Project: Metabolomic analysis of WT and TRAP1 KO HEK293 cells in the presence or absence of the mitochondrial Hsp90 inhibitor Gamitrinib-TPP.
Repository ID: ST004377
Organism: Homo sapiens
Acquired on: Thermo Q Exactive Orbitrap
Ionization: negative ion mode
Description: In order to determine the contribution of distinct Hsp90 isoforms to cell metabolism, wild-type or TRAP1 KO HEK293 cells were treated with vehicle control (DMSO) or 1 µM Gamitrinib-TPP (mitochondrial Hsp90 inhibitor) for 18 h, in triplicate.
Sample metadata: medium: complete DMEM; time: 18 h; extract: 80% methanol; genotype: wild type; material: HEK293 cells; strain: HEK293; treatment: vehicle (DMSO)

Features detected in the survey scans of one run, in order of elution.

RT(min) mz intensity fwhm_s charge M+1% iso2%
13.57 701.952 5.0e4 11 - - -
13.57 674.937 4.7e4 13 - - -
13.57 324.946 3.6e4 14 - - -
13.57 314.056 3.6e4 11 - - -
13.57 663.030 3.4e4 10 - - -
13.57 128.072 3.2e4 45 - - -
13.59 201.026 4.3e5 32 1 12 14
13.59 157.087 1.5e5 489 - - -
13.59 182.997 1.5e5 24 - - -
13.59 135.045 1.4e5 260 - - -
13.59 174.993 1.1e5 20 - - -
13.59 647.933 8.6e4 24 - - -
13.59 643.031 7.2e4 13 - - -
13.59 284.979 6.4e4 16 - - -
13.59 361.452 6.2e4 18 - - -
13.59 543.945 5.6e4 15 - - -
13.59 546.502 5.3e4 9 - - -
13.59 294.987 4.7e4 13 - - -
13.59 641.922 4.3e4 19 - - -
13.59 163.025 3.9e4 53 - - -
13.59 648.925 3.7e4 14 - - -
13.59 524.962 3.3e4 9 - - -
13.59 821.908 3.1e4 10 - - -
13.59 412.857 2.9e4 24 - - -
13.59 132.982 2.6e4 5 - - -
13.59 118.023 2.6e4 20 - - -
13.61 312.464 4.1e5 18 2 28 -
13.61 281.464 2.4e5 15 2 24 -
13.61 301.475 1.7e5 14 - - -
13.61 583.969 1.7e5 13 - - -
13.61 565.959 1.6e5 15 1 27 -
13.61 416.966 9.7e4 14 - - -
13.61 576.955 9.0e4 11 - - -
13.61 286.478 8.2e4 18 - - -
13.61 636.936 6.8e4 18 - - -
13.61 350.458 6.3e4 14 - - -
13.61 126.500 5.3e4 14 - - -
13.61 528.461 4.3e4 11 - - -
13.61 536.069 4.2e4 14 - - -
13.61 187.098 3.6e4 99 - - -
13.61 349.054 2.9e4 27 - - -
13.61 194.989 2.9e4 7 - - -
13.63 625.952 3.5e5 21 - - -
13.63 357.000 3.1e5 16 - - -
13.63 517.474 1.0e5 11 2 64 -
13.63 252.993 7.5e4 14 - - -
13.63 506.019 6.5e4 18 - - -
13.63 216.013 3.6e4 213 - - -
13.63 395.846 3.2e4 9 - - -
13.63 122.033 2.9e4 38 - - -
13.63 117.031 2.7e4 29 - - -
13.66 609.967 1.2e5 18 - - -
13.66 645.928 7.0e4 16 - - -
13.66 146.010 5.0e4 18 - - -
13.66 271.931 3.3e4 14 - - -
13.66 185.155 3.2e4 9 - - -
13.66 663.902 3.1e4 22 - - -
13.66 438.854 2.9e4 19 - - -
13.66 396.843 2.9e4 13 - - -
13.68 255.913 2.0e5 35 - - -
13.68 454.813 6.0e4 22 - - -
13.68 337.000 5.4e4 23 - - -
13.68 436.803 3.9e4 28 - - -
13.68 472.823 3.6e4 28 - - -
13.68 169.051 2.7e4 18 - - -
13.70 332.891 2.4e5 28 - - -
13.70 296.870 1.9e5 27 - - -
13.70 165.019 1.3e5 20 - - -
13.70 500.973 1.2e5 17 - - -
13.70 542.929 1.0e5 11 - - -
13.70 627.939 4.9e4 16 - - -
13.70 352.850 3.7e4 22 - - -
13.70 237.902 2.8e4 24 - - -
13.70 205.036 2.7e4 10 - - -
13.72 374.847 4.7e5 24 1 16 11
13.72 392.858 2.9e5 24 - - -
13.72 480.972 2.7e5 13 1 15 -
13.72 315.880 2.2e5 28 1 24 -
13.72 434.814 1.2e5 26 1 29 -
13.72 274.873 1.0e5 65 - - -
13.72 308.979 8.3e4 14 - - -
13.72 549.953 6.5e4 24 - - -
13.72 139.938 5.5e4 21 - - -
13.72 225.985 5.2e4 16 - - -
13.72 357.071 4.0e4 17 - - -
13.72 126.905 3.4e4 369 - - -
13.72 167.046 2.8e4 48 - - -
13.72 220.887 2.6e4 46 - - -
13.74 272.924 2.1e5 32 - - -
13.74 316.877 1.4e5 28 - - -
13.74 256.910 1.4e5 39 - - -
13.74 167.997 1.1e5 19 - - -
13.74 256.918 1.0e5 37 - - -
13.74 350.901 1.0e5 28 - - -
13.74 136.965 8.4e4 34 - - -
13.74 558.952 7.0e4 13 - - -
13.74 452.824 6.4e4 26 - - -
13.74 104.035 3.4e4 26 - - -
13.74 202.943 3.0e4 10 - - -
13.74 767.893 3.0e4 15 - - -
13.76 244.002 4.2e4 325 - - -
13.76 96.987 3.8e4 76 - - -
13.76 512.791 3.6e4 22 - - -
13.76 347.919 3.5e4 52 - - -
13.76 333.890 3.0e4 17 - - -
13.76 436.865 2.8e4 13 - - -
13.76 412.946 2.8e4 9 - - -
13.78 410.868 1.3e5 20 - - -
13.78 358.887 9.1e4 31 - - -
13.78 470.835 5.6e4 27 - - -
13.78 669.917 4.4e4 28 - - -
13.78 424.978 3.9e4 15 - - -
13.78 233.155 3.5e4 155 - - -
13.78 522.954 3.5e4 8 - - -
13.78 370.990 3.1e4 8 - - -
13.80 273.013 2.5e5 16 - - -
13.80 275.089 1.7e5 13 - - -
13.80 393.857 3.7e4 27 - - -
13.80 175.043 3.3e4 12 - - -
13.83 454.839 3.3e4 27 - - -
13.85 742.079 1.0e5 13 1 31 -
13.85 410.957 4.0e4 13 - - -
13.85 111.031 2.7e4 12 - - -
13.87 332.980 3.4e5 16 - - -
13.87 158.010 6.7e4 16 - - -
13.87 176.020 6.6e4 16 - - -
13.87 157.025 6.4e4 125 - - -
13.87 254.928 6.3e4 52 - - -
13.87 272.020 6.0e4 16 - - -
13.87 404.054 5.2e4 36 - - -
13.87 296.959 5.0e4 14 - - -
13.87 351.080 4.7e4 5 - - -
13.87 176.033 4.4e4 12 - - -
13.87 154.982 3.7e4 10 - - -
13.87 164.952 3.1e4 14 - - -
13.89 280.910 6.7e4 62 - - -
13.89 325.185 6.5e4 71 - - -
13.89 260.910 6.1e4 53 - - -
13.89 119.039 2.7e4 21 - - -
13.91 162.956 8.4e4 22 - - -
13.91 380.869 2.7e4 14 - - -
13.91 164.957 2.6e4 17 - - -
13.94 390.869 2.0e5 38 - - -
13.94 426.890 1.9e5 38 1 23 13
13.94 331.901 1.7e5 38 - - -
13.94 332.899 9.2e4 50 - - -
13.94 356.899 7.9e4 54 - - -
13.94 282.957 6.7e4 20 - - -
13.94 486.856 5.9e4 35 - - -
13.94 199.947 3.0e4 20 - - -
13.94 128.040 2.6e4 14 - - -
13.96 408.879 2.2e5 39 1 20 -
13.96 120.038 2.1e5 491 - - -
13.96 176.944 2.1e5 55 - - -
13.96 254.921 1.8e5 50 - - -
13.96 294.881 9.9e4 38 - - -
13.96 236.911 9.1e4 51 - - -
13.96 456.847 6.6e4 21 - - -
13.96 429.944 5.1e4 16 - - -
13.96 338.887 5.0e4 53 - - -
13.96 361.030 4.9e4 8 - - -
13.96 339.200 4.3e4 57 - - -
13.96 261.073 3.4e4 10 - - -
13.96 273.884 2.5e4 14 - - -
13.98 270.935 1.6e5 48 - - -
13.98 369.977 1.4e5 17 - - -
13.98 278.921 8.0e4 55 - - -
13.98 372.858 7.5e4 30 - - -
13.98 307.151 4.5e4 22 - - -
13.98 233.979 2.9e4 10 - - -
13.98 450.837 2.9e4 18 - - -
14.00 348.912 4.6e5 50 1 14 8
14.00 253.924 2.9e5 50 - - -
14.00 175.947 2.9e5 55 - - -
14.00 313.891 1.4e5 39 - - -
14.00 176.951 8.7e4 55 - - -
14.00 349.978 8.1e4 17 - - -
14.00 174.041 7.7e4 69 - - -
14.00 391.868 4.9e4 35 - - -
14.00 124.007 4.5e4 49 - - -
14.00 504.867 4.3e4 35 - - -
14.00 297.153 2.9e4 12 - - -
14.02 235.913 1.4e5 50 1 21 -
14.02 202.072 7.2e4 25 - - -
14.04 190.018 1.4e5 62 - - -
14.04 124.052 3.8e4 50 - - -
14.04 135.020 3.6e4 236 - - -
14.04 468.846 3.6e4 22 - - -
14.04 427.954 3.4e4 12 - - -
14.04 98.044 2.9e4 8 - - -
14.04 141.013 2.9e4 38 - - -
14.07 402.011 3.6e5 16 1 10 -
14.07 338.067 3.0e5 14 1 14 -
14.07 158.082 1.1e5 31 - - -
14.07 228.052 8.9e4 22 - - -
14.07 91.030 4.0e4 59 - - -
14.07 195.992 3.6e4 21 - - -
14.07 89.022 2.7e4 22 - - -
14.09 146.046 3.5e5 46 - - -
14.09 731.114 1.1e5 13 1 23 -
14.09 655.115 9.0e4 13 - - -
14.09 206.031 4.9e4 18 - - -
14.09 635.130 3.4e4 9 - - -
14.09 220.887 3.0e4 14 - - -
14.09 649.107 2.7e4 8 - - -
14.11 709.132 1.5e5 13 1 31 -
14.11 306.067 1.5e5 13 2 36 -
14.11 190.036 1.4e5 16 - - -
14.11 184.977 7.7e4 10 - - -
14.11 677.100 3.7e4 9 - - -
14.11 457.994 3.5e4 8 - - -
14.11 205.072 2.9e4 64 - - -
14.13 342.929 1.0e5 24 - - -
14.13 317.099 6.9e4 13 - - -
14.13 753.100 5.2e4 13 - - -
14.13 775.081 3.5e4 7 - - -
14.13 264.967 3.5e4 17 - - -
14.13 140.994 3.4e4 49 - - -
14.13 400.907 3.0e4 9 - - -
14.13 129.970 2.8e4 13 - - -
14.13 164.036 2.6e4 37 - - -
14.15 633.133 2.9e5 14 1 23 -
14.15 367.937 5.2e4 13 - - -
14.15 261.008 3.5e4 17 - - -
14.15 829.095 2.8e4 10 - - -
14.18 288.960 4.7e5 16 - - -
14.18 393.073 1.8e5 14 - - -
14.18 287.963 1.3e5 16 - - -
14.18 263.962 7.1e4 21 - - -
14.18 402.896 6.2e4 21 - - -
14.18 496.896 2.8e4 16 - - -
14.18 514.906 2.6e4 8 - - -
14.20 244.953 4.1e5 17 - - -
14.20 282.964 2.5e5 17 - - -
14.20 370.979 1.2e5 14 - - -
14.20 365.940 1.1e5 16 - - -
14.20 149.009 5.8e4 17 - - -
14.20 264.960 5.4e4 21 - - -
14.20 227.941 4.2e4 16 - - -
14.20 203.056 3.8e4 63 - - -
14.20 322.930 3.1e4 13 - - -
14.20 139.999 2.6e4 42 - - -
14.22 366.937 4.2e5 16 - - -
14.22 95.976 1.6e5 65 - - -
14.22 418.918 1.6e5 17 - - -
14.22 324.919 1.5e5 17 - - -
14.22 444.914 1.2e5 13 1 20 -
14.22 436.929 9.1e4 17 - - -
14.22 306.908 7.1e4 14 - - -
14.22 118.999 4.7e4 22 - - -
14.22 265.148 4.1e4 103 - - -
14.22 443.918 3.7e4 12 - - -
14.22 492.070 3.7e4 16 - - -
14.24 206.968 1.2e5 18 - - -
14.24 269.942 1.0e5 63 - - -
14.24 358.952 9.1e4 16 - - -
14.24 154.975 7.0e4 25 - - -
14.24 302.011 6.1e4 14 - - -
14.24 304.919 5.4e4 18 - - -
14.24 142.026 4.5e4 142 - - -
14.24 476.820 4.2e4 43 - - -
14.24 384.886 3.8e4 12 - - -
14.24 297.153 2.7e4 16 - - -
14.26 236.024 4.4e5 14 1 8 -
14.26 304.945 7.9e4 18 - - -
14.26 326.927 6.4e4 16 - - -
14.26 332.021 5.2e4 14 - - -
14.26 626.131 4.4e4 8 - - -
14.26 184.938 3.9e4 43 - - -
14.26 131.046 3.8e4 16 - - -
14.26 538.110 3.2e4 12 - - -
14.26 149.061 3.0e4 29 - - -
14.28 440.133 3.8e5 16 1 25 -
14.28 219.563 1.3e5 13 - - -
14.28 136.015 4.2e4 209 - - -
14.31 91.030 4.5e4 171 - - -
14.31 169.026 3.9e4 320 - - -
14.31 111.031 2.6e4 58 - - -
14.33 588.078 1.0e5 14 - - -
14.33 209.030 4.5e4 22 - - -
14.33 155.010 2.9e4 14 - - -
14.33 182.046 2.7e4 17 - - -
14.35 238.911 5.5e4 49 - - -
14.35 465.982 3.8e4 14 - - -
14.35 381.061 3.5e4 9 - - -
14.35 199.947 2.9e4 17 - - -
14.35 179.976 2.6e4 8 - - -
14.37 461.028 4.3e5 13 1 15 -
14.37 443.017 4.0e5 13 1 15 16
14.37 607.178 2.2e5 12 1 29 -
14.37 325.065 1.4e5 12 - - -
14.37 400.067 8.5e4 13 - - -
14.37 162.956 7.1e4 20 - - -
14.37 423.043 6.6e4 14 - - -
14.37 539.005 5.9e4 14 - - -
14.37 479.038 4.3e4 10 - - -
14.37 278.932 4.1e4 24 - - -
14.37 75.773 3.9e4 9 - - -
14.37 141.023 3.3e4 12 - - -
14.37 164.952 2.9e4 13 - - -
14.37 557.018 2.8e4 10 - - -
14.37 273.883 2.7e4 26 - - -
14.37 138.988 2.6e4 60 - - -
14.39 298.932 1.9e5 52 - - -
14.39 502.984 5.4e4 12 - - -
14.39 320.914 5.1e4 26 - - -
14.39 352.861 4.5e4 48 - - -
14.39 467.047 4.0e4 8 - - -
14.39 520.995 3.7e4 7 - - -
14.39 334.928 3.5e4 17 - - -
14.39 173.046 3.4e4 235 - - -
14.39 516.814 3.4e4 16 - - -
14.39 110.940 3.3e4 47 - - -
14.39 276.950 3.3e4 48 - - -
14.39 467.006 3.1e4 8 - - -
14.39 200.955 2.9e4 47 - - -
14.39 119.039 2.7e4 12 - - -
14.42 276.895 1.1e5 56 - - -
14.42 136.008 6.5e4 18 - - -
14.42 273.483 4.4e4 14 - - -
14.42 165.041 3.4e4 37 - - -
14.42 274.906 3.4e4 26 - - -
14.42 246.981 3.4e4 34 - - -
14.42 480.829 2.8e4 17 - - -
14.42 258.921 2.6e4 8 - - -
14.42 132.954 2.5e4 42 - - -
14.44 232.925 1.0e5 47 - - -
14.44 364.961 4.7e4 33 - - -
14.44 217.980 4.1e4 16 - - -
14.44 305.023 3.9e4 33 - - -
14.44 192.912 3.6e4 60 - - -
14.44 145.087 3.5e4 134 - - -
14.44 478.828 3.1e4 14 - - -
14.44 418.891 2.7e4 20 - - -
14.44 292.946 2.6e4 16 - - -
14.46 282.958 1.2e5 16 - - -
14.46 396.854 8.6e4 47 - - -
14.46 294.906 5.7e4 50 - - -
14.46 358.870 4.6e4 50 - - -
14.46 380.869 3.2e4 20 - - -
14.48 208.935 2.1e5 30 - - -
14.48 210.932 8.2e4 25 - - -
14.48 145.062 7.4e4 33 - - -
14.48 243.062 4.9e4 12 - - -
14.48 233.979 3.7e4 32 - - -
14.48 408.892 3.4e4 25 - - -
14.48 359.050 3.4e4 11 - - -
14.48 353.005 2.7e4 11 - - -
14.50 262.953 2.1e5 13 - - -
14.50 272.884 1.3e5 85 - - -
14.50 340.931 7.1e4 12 - - -
14.50 380.935 4.9e4 30 - - -
14.50 310.902 4.7e4 47 - - -
14.50 170.977 4.2e4 14 - - -
14.50 335.902 3.2e4 17 - - -
14.52 471.066 2.0e5 11 1 22 -
14.52 289.068 1.5e5 12 - - -
14.52 283.055 5.0e4 13 - - -
14.52 271.057 3.9e4 12 - - -
14.52 139.040 3.7e4 303 - - -
14.55 229.047 3.1e5 13 1 12 -
14.55 345.034 3.6e4 9 - - -
14.55 119.039 2.8e4 12 - - -
14.55 164.957 2.6e4 16 - - -
14.57 401.051 4.2e5 9 1 11 -
14.57 359.040 4.0e4 8 - - -
14.57 169.985 3.6e4 11 - - -
14.59 205.035 2.0e5 18 - - -
14.59 228.921 8.8e4 22 - - -
14.59 366.927 6.1e4 22 - - -
14.59 154.997 2.6e4 11 - - -
14.61 322.930 3.5e5 21 - - -
14.61 350.901 7.7e4 30 - - -
14.61 158.010 7.0e4 18 - - -
14.61 287.954 6.2e4 18 - - -
14.61 245.951 6.1e4 21 - - -
14.61 387.036 4.3e4 8 - - -
14.61 316.878 3.7e4 32 - - -
14.61 404.044 3.4e4 16 - - -
14.61 269.039 2.5e4 13 - - -
14.63 324.919 1.1e5 20 - - -
14.63 345.025 7.9e4 11 - - -
14.63 156.936 7.2e4 22 - - -
14.63 358.860 5.4e4 20 - - -
14.63 98.967 5.0e4 186 - - -
14.63 264.951 4.7e4 21 - - -
14.66 216.919 3.3e5 20 - - -
14.66 288.950 2.3e5 18 - - -
14.66 96.957 7.2e4 8 - - -
14.66 320.904 3.6e4 20 - - -
14.66 306.909 3.6e4 14 - - -
14.66 232.893 3.5e4 9 - - -
14.66 256.971 3.4e4 11 - - -
14.66 289.949 2.9e4 9 - - -
14.68 238.901 1.6e5 21 - - -
14.68 178.963 1.6e5 20 - - -
14.68 200.945 1.4e5 21 - - -
14.68 314.896 9.0e4 20 - - -
14.68 336.878 8.7e4 16 - - -
14.68 186.965 8.7e4 24 - - -
